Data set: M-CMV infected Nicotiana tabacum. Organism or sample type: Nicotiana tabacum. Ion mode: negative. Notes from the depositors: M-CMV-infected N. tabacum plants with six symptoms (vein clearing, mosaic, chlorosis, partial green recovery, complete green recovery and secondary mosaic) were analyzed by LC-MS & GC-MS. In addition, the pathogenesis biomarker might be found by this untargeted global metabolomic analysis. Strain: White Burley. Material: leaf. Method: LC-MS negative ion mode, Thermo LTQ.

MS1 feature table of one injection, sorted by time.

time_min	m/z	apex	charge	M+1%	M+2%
4.19	293.2	6.2e2	-	-	-
4.19	405.3	3.7e3	1	24	-
4.19	411.1	2.7e3	1	34	-
4.19	401.2	2.1e3	-	-	-
4.19	275.1	1.4e3	-	-	-
4.19	455.0	6.8e2	-	-	-
4.19	531.0	6.8e2	-	-	-
4.19	763.5	6.7e2	-	-	-
4.19	550.7	6.4e2	-	-	-
4.19	523.3	6.2e2	-	-	-
4.19	404.3	6.0e2	-	-	-
4.19	345.3	5.8e2	-	-	-
4.19	525.3	5.3e2	-	-	-
4.19	450.2	5.2e2	-	-	-
4.20	111.4	3.1e3	-	-	-
4.20	363.1	1.8e3	-	-	-
4.20	365.1	1.5e3	-	-	-
4.20	801.3	1.4e3	-	-	-
4.20	577.2	9.1e2	1	48	-
4.20	843.4	7.6e2	-	-	-
4.20	392.6	6.5e2	-	-	-
4.20	422.5	6.1e2	-	-	-
4.20	609.4	5.9e2	-	-	-
4.20	561.3	5.4e2	-	-	-
4.21	271.2	1.5e3	-	-	-
4.21	334.9	9.5e2	-	-	-
4.21	496.3	5.4e2	-	-	-
4.22	427.2	1.0e3	-	-	-
4.22	407.2	6.9e2	-	-	-
4.23	467.3	3.3e3	1	21	-
4.23	513.3	5.2e2	-	-	-
4.23	376.3	1.5e3	-	-	-
4.23	421.3	1.1e3	-	-	-
4.23	649.1	6.6e2	-	-	-
4.23	624.3	5.7e2	1	62	-
4.23	445.2	5.5e2	-	-	-
4.23	476.3	5.5e2	-	-	-
4.24	403.4	1.4e3	-	-	-
4.24	333.3	8.3e2	-	-	-
4.24	430.4	8.0e2	-	-	-
